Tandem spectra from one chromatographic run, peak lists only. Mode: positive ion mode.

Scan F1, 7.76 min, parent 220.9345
>30%: m/z 174.9851, 198.0009
5-30%: m/z 90.9768, 119.0493, 156.9746, 163.0390, 175.9842, 178.1227
<5%: m/z 179.9903, 199.0007

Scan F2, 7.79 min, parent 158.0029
>30%: m/z 97.0076, 106.9920, 125.0025
5-30%: m/z 78.9972

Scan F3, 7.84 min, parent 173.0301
>30%: m/z 122.0193, 150.0143
5-30%: m/z 99.0033, 132.0036
<5%: m/z 151.0181

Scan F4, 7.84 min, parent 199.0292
>30%: m/z 106.9920, 125.0026, 158.0030
5-30%: m/z 97.0077, 128.9507, 146.9613, 176.0135
<5%: m/z 78.9972, 135.9454, 158.9613

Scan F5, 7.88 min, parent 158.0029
>30%: m/z 97.0077, 106.9920, 125.0026
5-30%: m/z 78.9972

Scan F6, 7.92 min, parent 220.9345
>30%: m/z 174.9850, 198.0008
5-30%: m/z 90.9767, 119.0492, 156.9745, 163.0391, 175.9837, 178.1226
<5%: m/z 91.0541, 135.0438

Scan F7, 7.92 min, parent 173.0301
>30%: m/z 122.0193, 150.0143
5-30%: m/z 99.0033, 132.0036
<5%: m/z 151.0180

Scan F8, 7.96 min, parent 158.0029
>30%: m/z 97.0076, 106.9920, 125.0025
5-30%: m/z 78.9972

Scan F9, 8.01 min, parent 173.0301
>30%: m/z 122.0192, 150.0142
5-30%: m/z 99.0033, 132.0036
<5%: m/z 151.0181

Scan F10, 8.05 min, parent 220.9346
>30%: m/z 174.9851, 198.0010
5-30%: m/z 90.9768, 119.0493, 156.9747, 163.0393, 175.9848, 178.1229
<5%: m/z 91.0544, 179.9905

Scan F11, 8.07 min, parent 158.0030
>30%: m/z 97.0077, 106.9920, 125.0026
5-30%: m/z 78.9973

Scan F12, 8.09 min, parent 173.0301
>30%: m/z 122.0193, 150.0143
5-30%: m/z 99.0033, 132.0036
<5%: m/z 151.0182

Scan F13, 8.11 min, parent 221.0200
>30%: m/z 174.9851, 198.0009
5-30%: m/z 90.9767, 119.0492, 156.9744, 163.0393, 175.9844, 178.1229, 179.9904

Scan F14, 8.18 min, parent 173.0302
>30%: m/z 122.0193, 150.0144
5-30%: m/z 99.0034, 132.0037, 151.0180

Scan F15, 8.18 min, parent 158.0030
>30%: m/z 97.0077, 106.9920, 125.0026
5-30%: m/z 78.9972

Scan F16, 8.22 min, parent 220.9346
>30%: m/z 174.9850, 198.0010
5-30%: m/z 90.9768, 119.0492, 156.9745, 163.0391, 175.9841, 178.1227
<5%: m/z 179.9901

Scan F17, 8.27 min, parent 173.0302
>30%: m/z 122.0193, 150.0143
5-30%: m/z 99.0033, 132.0036
<5%: m/z 151.0181

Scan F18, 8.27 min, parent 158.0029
>30%: m/z 97.0077, 106.9920, 125.0025
5-30%: m/z 78.9972

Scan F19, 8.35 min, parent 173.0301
>30%: m/z 122.0193, 150.0143
5-30%: m/z 99.0033, 132.0036
<5%: m/z 151.0181

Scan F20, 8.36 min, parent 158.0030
>30%: m/z 97.0077, 106.9920, 125.0026
5-30%: m/z 78.9973

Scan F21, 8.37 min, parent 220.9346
>30%: m/z 174.9850, 198.0009
5-30%: m/z 90.9768, 119.0492, 156.9745, 163.0390, 175.9842, 178.1228, 179.9902
<5%: m/z 199.0013

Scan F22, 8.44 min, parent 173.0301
>30%: m/z 122.0193, 150.0143
5-30%: m/z 99.0033, 132.0036
<5%: m/z 151.0181

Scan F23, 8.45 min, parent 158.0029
>30%: m/z 97.0076, 106.9920, 125.0025
5-30%: m/z 78.9972

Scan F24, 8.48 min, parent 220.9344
>30%: m/z 174.9851, 198.0009
5-30%: m/z 90.9767, 119.0492, 156.9747, 163.0394, 175.9844, 178.1228, 179.9910, 199.0013

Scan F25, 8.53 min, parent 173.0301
>30%: m/z 122.0193, 150.0143
5-30%: m/z 99.0033, 132.0036
<5%: m/z 151.0181

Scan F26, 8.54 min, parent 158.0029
>30%: m/z 97.0076, 106.9920, 125.0026
5-30%: m/z 78.9972

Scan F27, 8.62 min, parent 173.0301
>30%: m/z 122.0193, 150.0143
5-30%: m/z 99.0033, 132.0036
<5%: m/z 151.0181

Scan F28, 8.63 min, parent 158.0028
>30%: m/z 97.0077, 106.9920, 125.0026
5-30%: m/z 78.9973

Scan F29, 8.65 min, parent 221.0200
>30%: m/z 174.9850, 198.0009
5-30%: m/z 90.9767, 119.0493, 156.9746, 163.0393, 175.9838, 178.1226
<5%: m/z 135.0441, 179.9902

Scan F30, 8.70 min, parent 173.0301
>30%: m/z 122.0193, 150.0143
5-30%: m/z 99.0033, 132.0036
<5%: m/z 151.0181

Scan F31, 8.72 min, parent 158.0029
>30%: m/z 97.0077, 106.9920, 125.0026
5-30%: m/z 78.9973

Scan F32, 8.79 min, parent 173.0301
>30%: m/z 122.0193, 150.0143
5-30%: m/z 99.0033, 132.0036
<5%: m/z 151.0181

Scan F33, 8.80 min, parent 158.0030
>30%: m/z 97.0077, 106.9920, 125.0026
5-30%: m/z 78.9973

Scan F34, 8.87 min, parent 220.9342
>30%: m/z 174.9850, 198.0007
5-30%: m/z 90.9767, 119.0492, 156.9747, 163.0390, 175.9839, 178.1228
<5%: m/z 135.0442, 179.9905

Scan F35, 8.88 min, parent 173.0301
>30%: m/z 122.0193, 150.0143
5-30%: m/z 99.0033, 132.0036
<5%: m/z 151.0179

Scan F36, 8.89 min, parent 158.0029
>30%: m/z 97.0076, 106.9919, 125.0025
5-30%: m/z 78.9972

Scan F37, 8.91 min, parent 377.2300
>30%: m/z 249.1076, 377.2274
5-30%: m/z 140.8930, 308.9136

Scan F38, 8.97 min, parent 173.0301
>30%: m/z 122.0193, 150.0143
5-30%: m/z 99.0033, 132.0036
<5%: m/z 151.0181

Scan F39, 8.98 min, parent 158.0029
>30%: m/z 97.0076, 106.9919, 125.0025
5-30%: m/z 78.9972

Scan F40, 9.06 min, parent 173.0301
>30%: m/z 122.0192, 150.0142
5-30%: m/z 99.0033, 132.0036
<5%: m/z 151.0180

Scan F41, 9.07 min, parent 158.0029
>30%: m/z 97.0076, 106.9920, 125.0025
5-30%: m/z 78.9972

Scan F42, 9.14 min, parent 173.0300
>30%: m/z 122.0192, 150.0142
5-30%: m/z 99.0032, 132.0035
<5%: m/z 151.0179

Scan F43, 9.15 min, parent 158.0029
>30%: m/z 97.0076, 106.9920, 125.0025
5-30%: m/z 78.9972

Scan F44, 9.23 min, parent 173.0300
>30%: m/z 122.0192, 150.0142
5-30%: m/z 99.0032, 132.0035
<5%: m/z 151.0179

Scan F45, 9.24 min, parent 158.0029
>30%: m/z 97.0076, 106.9919, 125.0025
5-30%: m/z 78.9972

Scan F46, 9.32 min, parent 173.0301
>30%: m/z 122.0192, 150.0142
5-30%: m/z 99.0033, 132.0036
<5%: m/z 151.0181

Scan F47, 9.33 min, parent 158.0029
>30%: m/z 97.0076, 106.9920, 125.0025
5-30%: m/z 78.9972

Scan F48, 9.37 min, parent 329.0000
>30%: m/z 98.9842, 207.1240
5-30%: m/z 90.9768, 124.0869, 148.0869, 165.1136, 166.0973, 174.9930, 220.9348

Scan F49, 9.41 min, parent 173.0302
>30%: m/z 122.0192, 150.0142
5-30%: m/z 99.0033, 132.0035

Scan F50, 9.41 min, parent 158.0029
>30%: m/z 97.0076, 106.9920, 125.0026
5-30%: m/z 78.9972

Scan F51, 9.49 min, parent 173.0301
>30%: m/z 122.0193, 150.0143
5-30%: m/z 99.0033, 132.0036
<5%: m/z 151.0179

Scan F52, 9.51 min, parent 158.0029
>30%: m/z 97.0076, 106.9920, 125.0025
5-30%: m/z 78.9972
<5%: m/z 148.0185

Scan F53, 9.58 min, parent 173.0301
>30%: m/z 122.0192, 150.0142
5-30%: m/z 99.0033, 132.0036
<5%: m/z 151.0180, 173.0302

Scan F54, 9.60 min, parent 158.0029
>30%: m/z 97.0077, 106.9920, 125.0026
5-30%: m/z 78.9972, 90.9767
<5%: m/z 102.0914

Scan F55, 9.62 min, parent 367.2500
>30%: m/z 367.2463
<5%: m/z 78.8807, 104.9761, 167.8790

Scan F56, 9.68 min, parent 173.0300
>30%: m/z 122.0192, 150.0142
5-30%: m/z 99.0033, 132.0036
<5%: m/z 151.0180, 173.0301

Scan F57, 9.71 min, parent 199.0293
>30%: m/z 106.9920, 125.0025, 158.0030, 176.0134
5-30%: m/z 97.0076, 128.9507
<5%: m/z 78.9972, 146.9613

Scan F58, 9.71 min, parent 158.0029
>30%: m/z 97.0077, 106.9920, 125.0026
5-30%: m/z 78.9972, 90.9767, 102.0914

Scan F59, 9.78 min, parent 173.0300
>30%: m/z 122.0192, 150.0142
5-30%: m/z 99.0033, 132.0036
<5%: m/z 151.0180, 173.0302

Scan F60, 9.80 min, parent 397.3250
>30%: m/z 379.3140, 380.3165, 397.3246
<5%: m/z 357.1472

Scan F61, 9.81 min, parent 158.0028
>30%: m/z 97.0077, 106.9920, 125.0026
5-30%: m/z 78.9973, 90.9767, 102.0914
<5%: m/z 148.0185

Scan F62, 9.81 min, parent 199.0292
>30%: m/z 106.9920, 125.0026, 158.0030
5-30%: m/z 97.0077, 128.9507, 176.0135
<5%: m/z 78.9973, 146.9614, 158.1542

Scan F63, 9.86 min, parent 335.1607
>30%: m/z 335.1608
5-30%: m/z 90.9767
<5%: m/z 158.9638, 183.8082, 190.1204, 198.9575, 213.1140, 226.9518, 294.9160, 297.1853

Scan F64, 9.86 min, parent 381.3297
>30%: m/z 87.0442, 381.3299
5-30%: m/z 129.0480, 145.0430
<5%: m/z 227.1907, 363.3186, 365.2986

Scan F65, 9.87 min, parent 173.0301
>30%: m/z 122.0193, 150.0143
5-30%: m/z 99.0033, 132.0036

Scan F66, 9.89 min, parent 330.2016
>30%: m/z 124.0871, 165.1135, 207.1240
5-30%: m/z 90.9768, 98.9843, 148.0874, 166.0975, 171.0143, 208.1271, 239.1124

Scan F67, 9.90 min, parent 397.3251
>30%: m/z 379.3141, 380.3169, 397.3238
<5%: m/z 357.1463

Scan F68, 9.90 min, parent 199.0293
>30%: m/z 106.9920, 125.0026, 158.0030
5-30%: m/z 90.9767, 97.0076, 128.9508, 158.1541, 176.0135
<5%: m/z 146.9612

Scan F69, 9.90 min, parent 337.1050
>30%: m/z 337.1053
5-30%: m/z 296.1496, 299.0617
<5%: m/z 149.0714, 184.8895, 264.8917, 324.7114

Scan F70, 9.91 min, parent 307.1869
>30%: m/z 307.1871
5-30%: m/z 90.9767, 220.9060
<5%: m/z 95.0853, 187.9160, 245.0332

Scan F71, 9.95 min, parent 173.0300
>30%: m/z 122.0192, 150.0142
5-30%: m/z 99.0032, 132.0036
<5%: m/z 151.0179

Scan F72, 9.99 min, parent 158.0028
>30%: m/z 97.0076, 106.9920, 125.0025
5-30%: m/z 78.9973, 90.9767, 102.0914
<5%: m/z 117.9594

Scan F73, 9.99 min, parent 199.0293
>30%: m/z 106.9920, 125.0025, 158.0030
5-30%: m/z 90.9767, 97.0076, 128.9507, 158.1541, 176.0134
<5%: m/z 100.0758, 117.9594

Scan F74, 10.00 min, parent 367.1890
>30%: m/z 367.1880
5-30%: m/z 124.1002, 177.8826, 326.3295
<5%: m/z 184.8899, 217.2196, 237.9561

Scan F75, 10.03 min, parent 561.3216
>30%: m/z 561.3247
5-30%: m/z 515.3226
<5%: m/z 90.9765, 220.9342, 323.3059, 357.1481, 397.3827, 516.3217

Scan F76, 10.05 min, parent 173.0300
>30%: m/z 122.0193, 150.0143
5-30%: m/z 99.0033, 132.0036
<5%: m/z 151.0178, 173.0301

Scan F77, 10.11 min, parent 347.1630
>30%: m/z 90.9766
5-30%: m/z 91.9255, 159.9762

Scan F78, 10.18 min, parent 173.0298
>30%: m/z 122.0192, 150.0142
5-30%: m/z 99.0032, 132.0036
<5%: m/z 151.0181, 173.0303

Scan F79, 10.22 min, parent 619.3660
>30%: m/z 619.3660
5-30%: m/z 573.3615, 574.3687
<5%: m/z 204.9489, 270.9257, 339.1168, 515.3170

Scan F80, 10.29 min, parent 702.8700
>30%: m/z 90.9767, 158.9643, 226.9517
5-30%: m/z 362.9265

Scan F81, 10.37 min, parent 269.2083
>30%: m/z 269.2085
<5%: m/z 81.0702, 83.0857, 85.1012, 93.0700, 95.0854, 121.1012, 123.1169, 184.8893, 228.2326

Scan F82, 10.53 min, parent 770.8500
>30%: m/z 90.9767, 158.9641, 226.9516
5-30%: m/z 227.9552, 362.9269, 430.9121

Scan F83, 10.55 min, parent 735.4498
>30%: m/z 735.4504
5-30%: m/z 226.9522, 689.4469, 690.4506
<5%: m/z 77.9178, 78.1129, 90.9766, 158.9640, 357.1905, 631.4039

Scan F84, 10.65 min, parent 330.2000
>30%: m/z 124.0869, 165.1136, 207.1241
5-30%: m/z 83.0605, 125.0711, 148.0869, 166.0974, 171.0140, 208.1273, 239.1122

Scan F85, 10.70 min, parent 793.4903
>30%: m/z 793.4919
5-30%: m/z 747.4902, 748.4886
<5%: m/z 90.9769, 91.9251, 158.9635, 226.9525, 596.5203, 624.2352, 689.4467

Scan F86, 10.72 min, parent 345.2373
>30%: m/z 345.2382
5-30%: m/z 90.9766
<5%: m/z 81.0702, 95.0156, 150.8544, 157.1432, 276.2651, 331.2177

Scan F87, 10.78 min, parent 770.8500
>30%: m/z 158.9641, 226.9517
5-30%: m/z 90.9767, 362.9262, 430.9149
<5%: m/z 227.9548

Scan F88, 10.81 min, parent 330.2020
>30%: m/z 124.0870, 165.1136, 207.1242
5-30%: m/z 83.0606, 148.0870, 166.0977, 166.1172, 171.0141, 208.1270, 230.1406

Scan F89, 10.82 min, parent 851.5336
>30%: m/z 851.5342
5-30%: m/z 90.9765, 805.5171, 806.5323
<5%: m/z 133.8484, 158.9649, 226.9520, 423.7377, 689.4557, 747.4842

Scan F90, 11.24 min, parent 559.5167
>30%: m/z 559.5172
<5%: m/z 89.0598, 90.9766, 135.0030, 158.9636, 226.9497, 270.9798, 340.9922, 392.4129, 394.9987

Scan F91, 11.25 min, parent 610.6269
>30%: m/z 281.2946, 282.2778, 309.3260, 310.3088, 565.5664
5-30%: m/z 283.2840, 299.3047, 311.3131, 327.3366, 566.5719

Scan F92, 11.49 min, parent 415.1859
>30%: m/z 116.0529, 119.0855, 172.1155, 415.1870
5-30%: m/z 173.1193
<5%: m/z 117.0563, 120.0893, 243.0732

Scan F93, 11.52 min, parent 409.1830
>30%: m/z 116.0529, 172.1155
5-30%: m/z 173.1189, 204.0876
<5%: m/z 89.0420, 117.0567

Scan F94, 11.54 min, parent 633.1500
>30%: m/z 633.1505
5-30%: m/z 90.9766, 158.9640, 226.9513
<5%: m/z 243.9419, 294.9378, 362.9271, 612.7844

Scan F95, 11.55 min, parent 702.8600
>30%: m/z 90.9767, 158.9641, 226.9515
5-30%: m/z 87.0441, 294.9382, 362.9262, 430.9150
<5%: m/z 227.9553

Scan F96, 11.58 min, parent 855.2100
>30%: m/z 855.2066
5-30%: m/z 90.9766, 91.0574, 158.9643, 226.9515, 357.0675
<5%: m/z 243.9415, 301.0584, 358.0671, 361.0280

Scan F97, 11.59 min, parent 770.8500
>30%: m/z 90.9767, 158.9643, 226.9517
5-30%: m/z 362.9263, 430.9137
<5%: m/z 227.9556

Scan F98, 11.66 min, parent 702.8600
>30%: m/z 90.9767, 158.9642, 226.9516
5-30%: m/z 294.9383, 362.9261
<5%: m/z 87.0441, 227.9547, 430.9140

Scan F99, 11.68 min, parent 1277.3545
>30%: m/z 91.0574, 167.0555, 225.0431, 239.0950, 285.0083, 299.0611, 355.0696, 359.0285
5-30%: m/z 300.0612, 429.0893

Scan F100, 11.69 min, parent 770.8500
>30%: m/z 90.9767, 158.9642, 226.9516
5-30%: m/z 210.1858, 294.9385, 362.9264, 430.9133

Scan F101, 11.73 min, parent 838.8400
>30%: m/z 158.9642, 226.9517
5-30%: m/z 87.0442, 90.9767, 227.9546, 362.9262, 430.9135

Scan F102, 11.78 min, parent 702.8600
>30%: m/z 90.9767, 158.9642, 226.9517
5-30%: m/z 294.9380, 362.9265

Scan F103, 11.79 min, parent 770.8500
>30%: m/z 90.9767, 158.9642, 226.9517
5-30%: m/z 294.9395, 362.9267, 430.9145

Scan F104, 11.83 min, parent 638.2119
>30%: m/z 87.0442, 162.9978, 298.9708
5-30%: m/z 90.9768, 129.9876, 158.9643, 226.9514, 230.9851, 283.2613, 310.3095

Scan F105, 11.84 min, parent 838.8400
>30%: m/z 158.9642, 226.9516
5-30%: m/z 87.0443, 90.9767, 294.9387, 362.9265, 430.9136
<5%: m/z 227.9550

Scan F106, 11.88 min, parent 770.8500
>30%: m/z 90.9767, 158.9642, 226.9516
5-30%: m/z 362.9262, 430.9136
<5%: m/z 227.9546, 294.9379

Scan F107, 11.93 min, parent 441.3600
>30%: m/z 441.3571
5-30%: m/z 87.0441, 91.9277, 170.0300
<5%: m/z 110.9321, 123.8410, 129.9879, 210.0292, 313.8471, 392.0439

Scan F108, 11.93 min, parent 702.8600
>30%: m/z 90.9767, 158.9642, 226.9516
5-30%: m/z 294.9379, 362.9265, 430.9132
<5%: m/z 227.9549

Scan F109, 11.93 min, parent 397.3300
>30%: m/z 397.3288
5-30%: m/z 107.9669, 357.1466, 379.3130
<5%: m/z 90.9767, 104.0071, 158.9644, 333.3431, 380.3163

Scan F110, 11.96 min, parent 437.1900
>30%: m/z 437.1930
5-30%: m/z 80.9478, 90.9765, 107.9664, 147.0136
<5%: m/z 89.0598, 133.0856, 158.9643, 216.9230, 233.0269

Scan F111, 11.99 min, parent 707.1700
>30%: m/z 707.1688
5-30%: m/z 162.9982, 298.9716, 495.2649
<5%: m/z 90.9761, 101.0715, 129.9866, 226.9521, 358.3475, 663.4633

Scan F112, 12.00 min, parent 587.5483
>30%: m/z 587.5491
5-30%: m/z 87.0442
<5%: m/z 90.9765, 162.9981, 216.9235, 226.9513, 385.1795, 451.2483, 452.2472, 565.3788

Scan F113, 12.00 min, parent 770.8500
>30%: m/z 90.9767, 158.9642, 226.9517
5-30%: m/z 362.9262, 430.9142
<5%: m/z 227.9546

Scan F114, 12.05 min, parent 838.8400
>30%: m/z 158.9642, 226.9517
5-30%: m/z 87.0441, 90.9767, 294.9391, 362.9267, 430.9138

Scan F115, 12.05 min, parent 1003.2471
>30%: m/z 1003.2459
5-30%: m/z 90.9764, 91.0574, 158.9644, 167.0551, 226.9514, 285.0086, 299.0621, 357.0674, 361.0233

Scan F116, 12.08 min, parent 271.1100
>30%: m/z 135.0028, 230.1403, 231.1246
5-30%: m/z 124.0870, 148.0866, 149.0713, 162.9981, 225.1098, 254.2479
<5%: m/z 90.9766

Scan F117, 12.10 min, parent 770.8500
>30%: m/z 90.9767, 158.9641, 226.9516
5-30%: m/z 362.9264, 430.9124
<5%: m/z 227.9544, 294.9379

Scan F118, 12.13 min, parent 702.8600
>30%: m/z 90.9766, 158.9641, 226.9516
5-30%: m/z 362.9266
<5%: m/z 294.9381, 430.9149

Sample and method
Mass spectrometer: Q Exactive
Run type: blank
Method: positive mode
Project: Marine DOM Hawaii K-Bay Survey
Keywords: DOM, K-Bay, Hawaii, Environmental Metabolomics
